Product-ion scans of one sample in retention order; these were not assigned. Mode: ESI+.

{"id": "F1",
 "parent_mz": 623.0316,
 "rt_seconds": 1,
 "mzs": [289.9297, 290.9136, 331.9430, 351.9510, 393.9637, 413.9693, 415.9664, 455.9814, 457.9783, 475.9890, 477.9840, 478.9818, 540.0038, 541.0071, 558.0153, 623.0325],
 "intensities": [5, 4, 11, 7, 20, 12, 10, 16, 5, 19, 33, 4, 81, 10, 27, 100]}

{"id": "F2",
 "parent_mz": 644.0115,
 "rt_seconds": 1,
 "mzs": [496.4394, 602.0247, 622.0286, 639.9634, 644.0117],
 "intensities": [6, 23, 8, 5, 100]}

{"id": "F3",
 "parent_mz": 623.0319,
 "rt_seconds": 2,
 "mzs": [289.9307, 291.9261, 331.9425, 351.9495, 353.9451, 393.9625, 395.9591, 413.9700, 415.9660, 455.9826, 457.9779, 475.9897, 477.9847, 540.0036, 541.0061, 558.0151, 623.0320],
 "intensities": [4, 4, 11, 6, 4, 19, 4, 11, 11, 18, 5, 17, 32, 85, 10, 29, 100]}

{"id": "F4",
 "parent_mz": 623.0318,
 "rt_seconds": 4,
 "mzs": [289.9291, 291.9243, 331.9429, 351.9493, 353.9465, 393.9626, 413.9694, 415.9656, 455.9829, 457.9773, 475.9879, 477.9857, 478.9817, 540.0039, 541.0075, 558.0152, 623.0321],
 "intensities": [5, 4, 11, 7, 4, 19, 12, 11, 16, 6, 16, 33, 4, 85, 11, 31, 100]}

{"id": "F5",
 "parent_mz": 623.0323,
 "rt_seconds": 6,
 "mzs": [125.9635, 269.9238, 289.9297, 290.9150, 291.9246, 331.9426, 333.9394, 351.9515, 353.9456, 373.9567, 393.9632, 413.9705, 415.9651, 455.9828, 457.9798, 475.9898, 477.9851, 540.0045, 541.0068, 558.0161, 559.0176, 623.0313],
 "intensities": [4, 4, 6, 4, 4, 12, 4, 9, 5, 5, 20, 13, 13, 17, 7, 22, 36, 93, 9, 28, 4, 100]}

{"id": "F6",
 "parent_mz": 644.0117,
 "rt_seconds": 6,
 "mzs": [499.8669, 508.8989, 602.0259, 603.0264, 622.0216, 644.0114],
 "intensities": [6, 5, 24, 6, 13, 100]}

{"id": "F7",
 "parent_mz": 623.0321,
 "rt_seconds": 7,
 "mzs": [269.9241, 289.9306, 331.9427, 333.9383, 351.9499, 373.9555, 393.9626, 413.9689, 415.9667, 455.9819, 457.9795, 475.9894, 477.9848, 478.9821, 540.0034, 541.0061, 558.0154, 623.0320],
 "intensities": [4, 4, 11, 4, 7, 4, 18, 12, 11, 15, 5, 17, 33, 4, 84, 9, 29, 100]}

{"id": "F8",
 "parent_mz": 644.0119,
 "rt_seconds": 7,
 "mzs": [304.8952, 561.9963, 602.0167, 622.0241, 644.0109],
 "intensities": [5, 5, 13, 7, 100]}

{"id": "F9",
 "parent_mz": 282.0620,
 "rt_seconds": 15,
 "mzs": [84.9256, 85.0487, 118.8912, 136.0488, 158.8784, 167.0524, 182.0397, 183.0435, 184.9554, 188.9000, 194.0381, 195.0481, 210.0355, 210.0725, 211.0401, 211.0750, 222.0389, 223.0458, 238.0690, 239.0719, 240.0762, 282.0617],
 "intensities": [1, 1, 1, 2, 1, 1, 36, 3, 1, 1, 3, 1, 39, 34, 6, 5, 2, 1, 100, 13, 2, 24]}

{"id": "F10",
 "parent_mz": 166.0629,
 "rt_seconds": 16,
 "mzs": [79.0185, 83.0241, 84.9254, 91.0221, 95.0161, 102.9399, 103.0237, 119.0372, 120.0516, 121.0536],
 "intensities": [5, 5, 71, 14, 4, 12, 67, 4, 100, 7]}

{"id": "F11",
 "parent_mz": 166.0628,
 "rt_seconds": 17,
 "mzs": [77.0020, 79.0191, 84.9253, 91.0210, 93.0378, 94.0327, 95.0145, 102.0144, 102.9381, 103.0229, 104.0271, 105.0153, 107.0191, 119.0436, 120.0519, 121.0548, 125.9569, 131.0202, 131.9728, 132.9852, 139.0941, 150.9984],
 "intensities": [8, 4, 16, 10, 7, 3, 3, 1, 2, 100, 11, 3, 3, 4, 93, 13, 1, 2, 1, 3, 1, 6]}

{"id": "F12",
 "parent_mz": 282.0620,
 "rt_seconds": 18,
 "mzs": [84.9248, 110.0405, 182.0384, 183.0422, 210.0345, 210.0729, 226.8958, 227.0196, 229.0487, 238.0687, 238.9293, 239.0735, 240.0796, 240.9528, 258.9610, 267.1128, 282.0613],
 "intensities": [4, 4, 35, 6, 39, 34, 4, 5, 6, 100, 6, 22, 4, 4, 10, 4, 25]}

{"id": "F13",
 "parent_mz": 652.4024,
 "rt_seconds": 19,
 "mzs": [147.0509, 169.1097, 185.1431, 197.1053, 211.1181, 213.1371, 227.0880, 244.1123, 245.1130, 310.2029, 311.2010, 330.1870, 409.2760, 427.2469, 440.2484, 441.2408, 546.9941, 622.0312],
 "intensities": [6, 9, 10, 4, 3, 11, 4, 100, 11, 13, 3, 3, 7, 3, 10, 3, 3, 8]}

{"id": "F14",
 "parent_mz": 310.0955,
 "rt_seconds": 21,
 "mzs": [182.0380, 183.0416, 210.0361, 210.0720, 211.0390, 211.0749, 236.0542, 238.0694, 239.0728, 240.0761, 282.0621, 283.0653, 310.0950],
 "intensities": [10, 2, 26, 17, 3, 3, 2, 100, 15, 2, 61, 8, 51]}

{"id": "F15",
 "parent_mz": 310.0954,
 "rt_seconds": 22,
 "mzs": [121.0166, 123.0505, 124.0571, 125.0606, 136.0109, 177.0268, 182.0387, 204.0242, 205.0233, 210.0356, 210.0723, 211.0388, 211.0766, 236.0536, 238.0696, 239.0732, 242.0935, 282.0624, 283.0652, 284.0658, 308.0752, 310.0949],
 "intensities": [2, 2, 1, 1, 1, 1, 11, 2, 1, 32, 18, 4, 3, 3, 100, 18, 2, 55, 10, 1, 2, 60]}

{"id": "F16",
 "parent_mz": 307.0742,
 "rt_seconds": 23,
 "mzs": [93.0012, 108.0127, 120.0157, 122.0411, 123.0505, 124.0584, 125.0622, 136.0122, 148.0258, 171.0787, 182.0385, 183.9850, 186.0124, 204.0240, 210.0362, 210.0725, 213.0950, 238.0696, 241.0912, 242.0942, 282.0619, 307.0734],
 "intensities": [5, 5, 20, 5, 19, 43, 5, 10, 11, 3, 7, 16, 23, 19, 39, 19, 7, 100, 27, 4, 52, 29]}

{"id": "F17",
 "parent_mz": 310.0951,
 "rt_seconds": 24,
 "mzs": [114.8870, 127.0619, 136.9472, 152.9220, 174.8775, 182.0391, 183.0368, 202.8775, 210.0352, 210.0723, 211.0381, 211.0719, 216.1120, 232.9211, 238.0699, 239.0696, 282.0636, 283.0732, 287.0377, 288.9128, 310.0947],
 "intensities": [2, 2, 4, 2, 3, 8, 3, 3, 21, 20, 5, 3, 2, 3, 100, 9, 63, 5, 2, 2, 61]}

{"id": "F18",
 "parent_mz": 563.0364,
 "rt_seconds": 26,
 "mzs": [92.0157, 108.0141, 155.9872, 156.9909, 204.0244, 271.0181, 279.0774, 289.9952, 293.0005, 294.0020, 294.9955, 308.9680, 311.0137, 326.9785, 328.9749, 344.9883, 345.9872, 346.9826, 363.0016, 364.0039, 364.9994, 561.1262],
 "intensities": [3, 2, 18, 2, 3, 10, 13, 2, 100, 12, 9, 8, 7, 5, 2, 13, 2, 3, 12, 2, 2, 2]}

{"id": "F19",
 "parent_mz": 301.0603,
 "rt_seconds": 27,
 "mzs": [84.9255, 92.0175, 108.0144, 119.0556, 124.0572, 145.0365, 146.0397, 155.9874, 162.9497, 180.9594, 183.9831, 204.0242, 213.0919, 226.0036, 234.9160, 279.0733, 301.0592],
 "intensities": [9, 4, 7, 3, 10, 5, 6, 4, 3, 3, 5, 9, 3, 14, 4, 4, 100]}

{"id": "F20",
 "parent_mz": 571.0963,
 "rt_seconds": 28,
 "mzs": [146.0446, 155.9892, 186.0101, 204.0214, 226.0069, 279.0766, 281.0684, 292.9998, 294.0045, 301.0594, 302.0619, 303.0576, 308.9641, 323.0439, 335.0273, 344.0503, 344.9926, 353.0493, 362.9888, 371.0591, 494.9968, 512.0247],
 "intensities": [2, 4, 2, 4, 2, 10, 1, 14, 3, 100, 15, 5, 2, 2, 3, 2, 2, 2, 2, 6, 1, 2]}

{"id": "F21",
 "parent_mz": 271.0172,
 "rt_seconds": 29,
 "mzs": [65.0021, 78.9827, 80.0150, 84.9267, 92.0162, 93.0215, 96.0135, 108.0135, 109.0178, 110.0301, 115.9982, 152.9510, 155.9870, 156.9910, 157.9874, 177.9517, 196.9229],
 "intensities": [8, 1, 4, 2, 58, 3, 1, 100, 5, 6, 13, 1, 80, 4, 1, 2, 1]}

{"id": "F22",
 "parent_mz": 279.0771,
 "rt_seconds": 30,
 "mzs": [65.0005, 80.0142, 81.0102, 92.0163, 93.0223, 95.0278, 107.0294, 108.0137, 109.0181, 110.0280, 122.0427, 123.0509, 124.0585, 125.0431, 125.0607, 155.9867, 156.9886, 186.0122, 204.0237, 205.0267, 213.0946, 279.0768],
 "intensities": [3, 3, 2, 31, 3, 5, 3, 63, 4, 3, 7, 2, 100, 4, 8, 43, 2, 30, 52, 4, 24, 10]}

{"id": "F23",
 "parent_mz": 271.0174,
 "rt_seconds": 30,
 "mzs": [80.0155, 92.0165, 93.0335, 96.0117, 108.0137, 109.0168, 110.0297, 115.9987, 130.9733, 133.0752, 152.9194, 155.9865, 156.9878, 157.9902, 166.9983, 176.9147, 271.0189],
 "intensities": [2, 43, 2, 3, 100, 7, 6, 12, 2, 2, 2, 74, 8, 2, 2, 3, 2]}

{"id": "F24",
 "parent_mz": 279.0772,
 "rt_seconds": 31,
 "mzs": [92.0165, 93.0233, 95.0277, 107.0291, 108.0136, 109.0167, 110.0282, 122.0430, 123.0491, 124.0582, 125.0608, 155.9866, 156.9883, 186.0113, 187.0106, 198.0709, 204.0242, 205.0271, 212.9262, 213.0956, 214.0992, 279.0793],
 "intensities": [34, 3, 5, 4, 63, 3, 3, 9, 5, 100, 8, 50, 4, 36, 3, 2, 48, 4, 2, 22, 3, 11]}

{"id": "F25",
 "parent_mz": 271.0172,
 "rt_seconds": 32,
 "mzs": [65.0028, 80.0152, 92.0170, 93.0173, 96.0129, 108.0139, 109.0171, 110.0298, 115.9982, 136.9489, 155.9867, 156.9925, 176.9204, 214.9092, 271.0172],
 "intensities": [3, 5, 46, 3, 3, 100, 5, 5, 11, 6, 73, 5, 3, 3, 4]}

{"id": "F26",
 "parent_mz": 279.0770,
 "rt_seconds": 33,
 "mzs": [80.0151, 84.9260, 92.0167, 93.0245, 95.0275, 108.0139, 109.0170, 110.0297, 122.0429, 123.0497, 124.0586, 125.0616, 155.9863, 157.9869, 186.0114, 187.0131, 196.0658, 204.0241, 205.0254, 213.0946, 214.0911, 279.0765],
 "intensities": [4, 5, 33, 6, 2, 60, 5, 3, 10, 6, 100, 5, 45, 2, 20, 2, 3, 50, 2, 20, 3, 14]}

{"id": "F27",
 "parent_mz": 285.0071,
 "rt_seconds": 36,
 "mzs": [65.0016, 68.0121, 80.0136, 92.0165, 93.0203, 108.0137, 109.0162, 110.0297, 120.0262, 129.9889, 131.9865, 155.9866, 156.9901, 157.9830],
 "intensities": [4, 1, 2, 56, 3, 100, 5, 7, 2, 12, 3, 67, 4, 3]}

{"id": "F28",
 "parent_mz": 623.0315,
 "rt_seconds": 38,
 "mzs": [269.9219, 289.9308, 290.9140, 331.9439, 333.9402, 351.9514, 353.9467, 393.9631, 413.9697, 415.9652, 455.9828, 457.9794, 475.9890, 477.9857, 540.0034, 541.0048, 558.0138, 623.0319],
 "intensities": [4, 6, 4, 10, 4, 6, 4, 18, 12, 12, 17, 5, 17, 33, 85, 9, 25, 100]}

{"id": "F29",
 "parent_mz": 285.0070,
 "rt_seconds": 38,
 "mzs": [64.9989, 68.0117, 78.9830, 80.0128, 92.0162, 93.0194, 94.0334, 96.0120, 105.0382, 108.0134, 109.0168, 110.0296, 129.9886, 130.9765, 131.9863, 155.9867, 156.9931, 157.9844, 180.8815, 191.9399],
 "intensities": [2, 2, 1, 2, 47, 2, 1, 1, 2, 100, 3, 6, 11, 1, 3, 75, 3, 1, 1, 2]}

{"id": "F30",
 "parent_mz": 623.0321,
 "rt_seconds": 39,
 "mzs": [287.9342, 289.9298, 331.9430, 333.9393, 351.9504, 353.9454, 393.9633, 413.9700, 415.9662, 455.9827, 457.9775, 475.9892, 477.9851, 478.9785, 540.0040, 541.0073, 558.0148, 623.0319],
 "intensities": [4, 6, 11, 4, 9, 4, 19, 13, 13, 17, 5, 20, 36, 4, 96, 11, 30, 100]}

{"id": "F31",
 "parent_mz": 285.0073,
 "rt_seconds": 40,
 "mzs": [65.0003, 92.0161, 93.0186, 96.0120, 108.0138, 110.0312, 129.9897, 131.9869, 155.9869, 156.9898, 236.8613],
 "intensities": [8, 35, 3, 3, 100, 12, 13, 4, 91, 5, 3]}

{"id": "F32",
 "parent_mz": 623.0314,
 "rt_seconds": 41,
 "mzs": [269.9218, 289.9301, 331.9436, 351.9495, 393.9626, 413.9687, 415.9658, 455.9818, 457.9769, 475.9902, 477.9846, 540.0038, 541.0077, 558.0157, 623.0313],
 "intensities": [4, 5, 10, 6, 18, 12, 10, 14, 6, 20, 32, 86, 9, 26, 100]}

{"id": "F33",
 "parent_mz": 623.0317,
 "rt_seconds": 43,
 "mzs": [269.9225, 287.9350, 289.9289, 331.9427, 351.9496, 353.9456, 393.9640, 413.9698, 415.9667, 455.9818, 457.9772, 475.9883, 477.9851, 540.0038, 541.0063, 558.0160, 623.0321],
 "intensities": [5, 4, 7, 10, 7, 4, 21, 13, 12, 18, 6, 17, 34, 87, 9, 30, 100]}

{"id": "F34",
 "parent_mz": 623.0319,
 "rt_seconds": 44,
 "mzs": [289.9291, 290.9131, 331.9424, 351.9507, 353.9477, 393.9625, 413.9706, 415.9660, 455.9838, 457.9791, 475.9902, 477.9859, 540.0038, 541.0073, 558.0154, 623.0322],
 "intensities": [5, 4, 8, 7, 4, 17, 11, 11, 14, 6, 17, 29, 83, 7, 26, 100]}

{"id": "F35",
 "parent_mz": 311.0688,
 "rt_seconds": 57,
 "mzs": [65.0021, 92.0164, 108.0135, 109.0169, 127.0223, 141.0268, 154.0359, 155.0437, 155.9866, 156.0519, 156.9913, 157.0242, 157.0553, 157.9806, 170.0339, 173.0352, 174.8776, 218.0047, 230.0618, 245.0862, 246.0900, 311.0687],
 "intensities": [1, 15, 34, 3, 5, 3, 10, 7, 45, 100, 1, 3, 5, 2, 1, 8, 1, 11, 6, 14, 2, 26]}

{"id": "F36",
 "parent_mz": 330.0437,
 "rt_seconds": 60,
 "mzs": [92.0181, 93.0232, 108.0121, 154.0373, 155.9858, 156.0506, 177.0292, 202.0115, 230.0621, 245.0878, 250.9267, 270.0285, 311.0709, 323.0514],
 "intensities": [21, 44, 28, 19, 33, 100, 20, 18, 20, 38, 22, 21, 77, 20]}

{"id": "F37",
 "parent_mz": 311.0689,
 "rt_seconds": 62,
 "mzs": [92.0164, 93.0209, 108.0136, 109.0179, 110.0300, 125.0303, 126.0387, 127.0219, 141.0265, 154.0364, 155.0438, 155.9867, 156.0521, 156.9893, 157.0227, 157.0548, 157.9835, 173.0361, 218.0039, 230.0617, 245.0865, 311.0684],
 "intensities": [17, 1, 39, 3, 3, 1, 1, 5, 5, 9, 7, 37, 100, 2, 2, 8, 1, 9, 8, 4, 11, 18]}

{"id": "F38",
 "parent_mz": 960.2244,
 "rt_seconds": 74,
 "mzs": [132.9599, 339.1808, 339.2720, 340.0737, 340.1898, 341.1973, 357.1942, 622.0232, 644.0134, 645.0126],
 "intensities": [5, 54, 6, 11, 9, 25, 17, 5, 100, 11]}

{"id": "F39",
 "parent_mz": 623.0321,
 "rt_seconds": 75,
 "mzs": [269.9221, 289.9292, 290.9145, 331.9433, 351.9497, 393.9628, 413.9697, 415.9663, 455.9832, 457.9782, 475.9907, 477.9846, 540.0040, 541.0067, 558.0152, 623.0321],
 "intensities": [5, 7, 4, 10, 8, 18, 12, 12, 18, 5, 18, 32, 85, 10, 28, 100]}

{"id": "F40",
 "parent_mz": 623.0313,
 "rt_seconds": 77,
 "mzs": [269.9230, 289.9301, 331.9426, 351.9507, 353.9465, 393.9631, 413.9693, 415.9664, 455.9818, 457.9798, 475.9887, 477.9849, 478.9839, 540.0040, 541.0074, 558.0162, 623.0323],
 "intensities": [4, 5, 9, 8, 4, 19, 12, 12, 15, 5, 20, 36, 4, 87, 10, 30, 100]}

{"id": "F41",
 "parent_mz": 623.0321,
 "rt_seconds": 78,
 "mzs": [269.9219, 287.9327, 289.9293, 331.9428, 333.9402, 351.9486, 353.9469, 393.9619, 413.9689, 415.9661, 455.9828, 457.9773, 475.9891, 477.9850, 478.9865, 540.0037, 541.0056, 558.0150, 623.0320],
 "intensities": [4, 5, 5, 10, 4, 7, 4, 20, 11, 12, 19, 6, 19, 33, 4, 86, 10, 27, 100]}

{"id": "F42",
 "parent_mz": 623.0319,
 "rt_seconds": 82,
 "mzs": [125.9632, 287.9339, 289.9316, 331.9431, 351.9499, 353.9487, 393.9625, 395.9585, 413.9702, 415.9663, 455.9820, 457.9792, 475.9897, 477.9848, 478.9875, 540.0040, 541.0087, 558.0154, 623.0325],
 "intensities": [4, 4, 6, 11, 7, 5, 17, 4, 11, 11, 16, 4, 18, 33, 4, 90, 10, 27, 100]}

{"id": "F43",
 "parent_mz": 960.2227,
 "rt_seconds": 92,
 "mzs": [288.9090, 339.1834, 340.1936, 341.1949, 342.2029, 343.2196, 357.1861, 546.8974, 570.1760, 622.0284, 644.0115, 645.0128, 646.0042],
 "intensities": [4, 33, 15, 24, 6, 6, 4, 4, 3, 7, 100, 6, 5]}

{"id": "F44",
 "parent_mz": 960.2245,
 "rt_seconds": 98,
 "mzs": [339.1786, 340.1885, 341.1958, 343.1713, 493.8759, 644.0115, 645.0117, 688.8956, 740.5946],
 "intensities": [33, 13, 29, 4, 5, 100, 17, 5, 4]}

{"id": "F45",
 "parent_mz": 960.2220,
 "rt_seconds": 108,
 "mzs": [226.9338, 299.0547, 336.0700, 339.1842, 340.1846, 341.1994, 355.0588, 643.9528, 644.0106, 645.0125],
 "intensities": [5, 5, 5, 73, 12, 33, 6, 6, 100, 16]}

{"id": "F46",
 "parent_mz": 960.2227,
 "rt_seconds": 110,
 "mzs": [207.0126, 299.0547, 339.1841, 340.1891, 341.1960, 343.2145, 357.1998, 644.0115, 645.0203, 847.6979],
 "intensities": [6, 5, 66, 14, 26, 11, 9, 100, 9, 6]}

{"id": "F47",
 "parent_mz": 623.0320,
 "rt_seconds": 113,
 "mzs": [269.9229, 289.9290, 331.9419, 351.9505, 353.9445, 393.9633, 413.9715, 415.9649, 455.9825, 457.9776, 475.9896, 477.9850, 478.9840, 540.0037, 541.0056, 558.0155, 623.0311],
 "intensities": [4, 7, 9, 7, 4, 18, 12, 12, 18, 6, 20, 36, 4, 89, 11, 29, 100]}

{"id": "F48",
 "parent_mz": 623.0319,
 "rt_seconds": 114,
 "mzs": [125.9634, 289.9299, 331.9431, 351.9503, 353.9481, 393.9636, 413.9698, 415.9648, 455.9816, 457.9796, 475.9901, 477.9852, 478.9848, 540.0037, 541.0052, 558.0141, 623.0325],
 "intensities": [4, 5, 10, 9, 4, 19, 13, 11, 18, 4, 19, 32, 4, 88, 7, 28, 100]}

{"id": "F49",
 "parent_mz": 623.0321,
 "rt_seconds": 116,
 "mzs": [269.9224, 289.9297, 290.9153, 331.9442, 351.9505, 353.9450, 393.9633, 395.9577, 413.9705, 415.9661, 455.9833, 457.9794, 475.9901, 477.9852, 540.0032, 541.0058, 558.0155, 623.0314],
 "intensities": [4, 5, 4, 11, 8, 4, 21, 4, 11, 12, 17, 6, 19, 33, 87, 11, 27, 100]}

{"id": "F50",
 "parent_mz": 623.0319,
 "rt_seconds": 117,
 "mzs": [287.9346, 289.9307, 290.9141, 331.9433, 351.9511, 393.9634, 413.9697, 415.9651, 455.9820, 457.9789, 475.9895, 477.9848, 478.9805, 540.0035, 541.0061, 558.0150, 559.0186, 623.0314],
 "intensities": [4, 6, 5, 10, 7, 18, 13, 11, 17, 6, 18, 31, 4, 85, 10, 27, 4, 100]}

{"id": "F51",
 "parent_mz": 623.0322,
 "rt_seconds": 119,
 "mzs": [269.9212, 289.9301, 331.9434, 351.9503, 393.9630, 413.9701, 415.9668, 455.9828, 457.9810, 475.9879, 477.9846, 478.9812, 540.0037, 541.0067, 558.0148, 623.0318],
 "intensities": [4, 6, 12, 8, 22, 11, 14, 19, 5, 19, 36, 4, 91, 11, 32, 100]}

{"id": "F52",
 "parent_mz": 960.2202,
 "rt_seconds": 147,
 "mzs": [339.1818, 339.2799, 340.1906, 341.1998, 342.2016, 357.1930, 622.0366, 643.9600, 644.0146, 645.0126],
 "intensities": [34, 7, 11, 19, 7, 11, 8, 5, 100, 18]}

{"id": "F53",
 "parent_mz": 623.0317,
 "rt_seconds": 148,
 "mzs": [289.9301, 291.9263, 331.9430, 351.9510, 353.9443, 393.9622, 413.9693, 415.9656, 455.9820, 457.9772, 475.9892, 477.9850, 478.9836, 540.0043, 541.0065, 558.0153, 623.0317],
 "intensities": [5, 4, 9, 4, 4, 19, 12, 12, 15, 5, 20, 32, 4, 84, 10, 28, 100]}

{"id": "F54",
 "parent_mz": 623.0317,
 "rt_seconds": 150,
 "mzs": [289.9305, 331.9435, 351.9512, 393.9620, 413.9689, 415.9649, 455.9809, 457.9801, 475.9894, 477.9854, 540.0040, 541.0058, 558.0147, 623.0321],
 "intensities": [5, 10, 6, 18, 10, 10, 15, 6, 19, 33, 83, 10, 26, 100]}

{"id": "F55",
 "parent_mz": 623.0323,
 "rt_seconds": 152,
 "mzs": [269.9221, 289.9302, 290.9145, 291.9267, 331.9437, 351.9507, 353.9450, 373.9565, 393.9630, 395.9590, 413.9694, 415.9652, 455.9829, 457.9779, 475.9899, 477.9851, 540.0035, 541.0072, 558.0159, 623.0318],
 "intensities": [4, 5, 4, 4, 9, 7, 4, 4, 16, 4, 12, 11, 18, 6, 18, 30, 91, 9, 30, 100]}

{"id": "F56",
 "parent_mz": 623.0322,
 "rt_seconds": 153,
 "mzs": [289.9309, 331.9439, 351.9507, 373.9558, 393.9627, 413.9693, 415.9647, 455.9830, 457.9798, 475.9887, 477.9845, 478.9836, 540.0041, 541.0082, 558.0143, 623.0317],
 "intensities": [5, 9, 5, 4, 15, 8, 9, 13, 4, 18, 26, 3, 77, 8, 25, 100]}

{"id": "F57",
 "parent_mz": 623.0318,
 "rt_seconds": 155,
 "mzs": [289.9305, 291.9258, 331.9425, 351.9512, 393.9633, 413.9700, 415.9667, 455.9820, 457.9770, 475.9897, 477.9866, 540.0038, 541.0051, 558.0152, 559.0170, 623.0316],
 "intensities": [6, 4, 10, 6, 18, 14, 11, 15, 6, 20, 30, 83, 10, 26, 4, 100]}

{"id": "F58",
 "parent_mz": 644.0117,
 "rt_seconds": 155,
 "mzs": [445.8377, 469.1588, 540.0099, 602.0239, 622.0480, 644.0119],
 "intensities": [6, 5, 6, 27, 6, 100]}

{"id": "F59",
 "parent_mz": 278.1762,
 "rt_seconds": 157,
 "mzs": [91.0210, 105.0388, 115.0246, 117.0401, 129.0415, 141.0433, 155.0607, 178.0556, 179.0629, 191.0646, 192.0699, 193.0799, 203.0655, 204.0731, 205.0811, 207.0969, 217.0816, 218.0903, 219.0929, 233.1149, 234.1190, 278.1759],
 "intensities": [31, 41, 9, 47, 18, 6, 33, 20, 33, 84, 24, 13, 22, 25, 49, 6, 6, 59, 12, 100, 13, 55]}

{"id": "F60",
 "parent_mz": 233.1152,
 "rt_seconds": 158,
 "mzs": [91.0211, 105.0395, 115.0246, 117.0406, 128.0347, 129.0423, 155.0614, 178.0557, 179.0615, 190.0559, 191.0647, 192.0710, 202.0580, 203.0657, 204.0728, 205.0809, 215.0671, 216.0735, 217.0816, 218.0903, 219.0939, 233.1150],
 "intensities": [39, 29, 13, 25, 8, 17, 25, 29, 10, 14, 73, 20, 13, 77, 61, 54, 8, 7, 41, 100, 11, 62]}

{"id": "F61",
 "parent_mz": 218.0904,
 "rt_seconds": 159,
 "mzs": [78.9865, 112.9686, 130.9737, 134.9262, 148.9878, 150.9271, 152.9100, 181.9690, 202.0573, 203.0653, 204.0712, 215.0640, 216.0753, 218.0888],
 "intensities": [4, 5, 4, 3, 8, 4, 4, 3, 100, 95, 9, 12, 6, 54]}

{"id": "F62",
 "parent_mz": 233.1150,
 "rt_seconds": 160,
 "mzs": [91.0210, 105.0383, 115.0247, 117.0401, 129.0425, 141.0427, 153.0452, 155.0602, 178.0555, 179.0605, 190.0574, 191.0644, 192.0706, 202.0579, 203.0658, 204.0728, 205.0806, 216.0749, 217.0824, 218.0905, 219.0954, 233.1150],
 "intensities": [46, 27, 13, 24, 14, 9, 6, 22, 33, 8, 12, 82, 22, 13, 89, 58, 58, 11, 31, 100, 12, 53]}

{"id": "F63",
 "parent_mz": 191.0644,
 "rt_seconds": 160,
 "mzs": [91.0191, 98.9437, 110.0030, 115.0268, 132.9005, 135.0160, 141.0442, 151.0310, 152.0349, 165.0459, 166.0499, 176.0422, 178.0582, 189.0490, 191.0643],
 "intensities": [2, 1, 2, 1, 2, 2, 3, 2, 2, 33, 3, 2, 5, 53, 100]}

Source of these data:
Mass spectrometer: maXis
Preparation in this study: Extracts and SPE fractions; UltiMate 3000 UPLC, Kinetex 1.7 um C18 column (50x2.1 mm), maXis Impact HD Q-TOF with ESI, Bruker.
Method: C18 reversed phase, ESI, maXis Q-TOF
Run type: pooled QC
Dataset: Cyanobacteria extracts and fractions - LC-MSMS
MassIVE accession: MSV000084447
